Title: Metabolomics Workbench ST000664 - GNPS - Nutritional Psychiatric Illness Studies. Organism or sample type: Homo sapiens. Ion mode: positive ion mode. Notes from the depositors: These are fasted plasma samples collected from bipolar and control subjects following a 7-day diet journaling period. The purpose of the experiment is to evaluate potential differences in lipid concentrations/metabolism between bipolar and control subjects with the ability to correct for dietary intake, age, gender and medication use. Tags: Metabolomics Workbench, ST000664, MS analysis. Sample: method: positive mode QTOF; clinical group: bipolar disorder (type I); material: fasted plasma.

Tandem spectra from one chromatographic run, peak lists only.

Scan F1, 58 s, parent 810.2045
616.174 (100), 810.203 (99)

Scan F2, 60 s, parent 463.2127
59.063 (28), 88.075 (2), 365.148 (19), 376.257 (30), 381.104 (26), 381.127 (4), 445.338 (3), 445.380 (3), 446.098 (3), 446.213 (1), 463.213 (100)

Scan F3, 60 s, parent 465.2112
59.063 (48), 195.041 (3), 279.226 (6), 385.294 (12), 385.315 (7), 401.347 (15), 405.000 (22), 405.152 (5), 405.983 (7), 411.324 (7), 429.317 (21), 447.333 (6), 447.361 (23), 448.233 (3), 465.215 (100)

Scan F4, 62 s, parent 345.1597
59.061 (19), 104.992 (18), 113.110 (8), 163.076 (24), 164.087 (19), 170.025 (10), 181.018 (10), 181.027 (7), 225.008 (26), 225.027 (7), 243.022 (12), 262.976 (50), 262.987 (22), 285.184 (4), 301.013 (4), 301.028 (4), 328.081 (100)

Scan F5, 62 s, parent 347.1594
59.061 (4), 91.054 (88), 152.016 (20), 166.076 (35), 172.997 (7), 181.102 (14), 181.112 (22), 195.032 (45), 198.126 (100), 215.060 (39), 226.960 (32), 227.002 (41), 240.090 (25), 257.028 (34), 259.057 (43), 276.205 (18), 285.019 (54), 287.239 (73), 303.033 (19), 329.018 (10)

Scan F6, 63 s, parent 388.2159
100.114 (7), 129.053 (5), 175.012 (42), 231.071 (5), 241.177 (5), 259.068 (14), 259.194 (8), 315.136 (100), 371.199 (90), 371.233 (17), 371.295 (12), 371.315 (11)

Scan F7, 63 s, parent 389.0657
116.966 (24), 134.978 (4), 195.035 (100), 371.051 (25), 389.060 (9)

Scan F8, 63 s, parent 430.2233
59.064 (15), 88.077 (100), 138.979 (6), 195.033 (4), 217.192 (7), 255.065 (5), 269.274 (8), 281.254 (11), 333.305 (9), 367.323 (9), 371.133 (9), 384.336 (6), 413.243 (10), 413.329 (5), 430.220 (38)

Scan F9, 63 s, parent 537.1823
116.970 (14), 195.034 (100), 501.372 (5), 502.398 (6), 537.181 (7)

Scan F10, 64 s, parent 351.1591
133.023 (12), 165.072 (9), 193.064 (66), 203.092 (10), 205.101 (7), 217.036 (7), 221.092 (7), 233.097 (7), 249.093 (11), 259.073 (29), 259.095 (15), 277.086 (100), 277.100 (35), 319.227 (13), 333.193 (9)

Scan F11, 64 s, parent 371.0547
59.062 (100), 111.048 (8), 116.969 (32), 175.018 (13), 175.038 (7), 195.038 (29), 268.267 (99), 280.119 (6), 315.134 (43), 329.004 (4)

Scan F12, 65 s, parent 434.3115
59.063 (14), 137.105 (2), 194.025 (3), 195.081 (1), 314.981 (3), 315.234 (4), 373.965 (5), 392.961 (5), 398.316 (1), 399.270 (5), 399.290 (9), 417.231 (2), 417.290 (4), 417.306 (6), 434.313 (100)
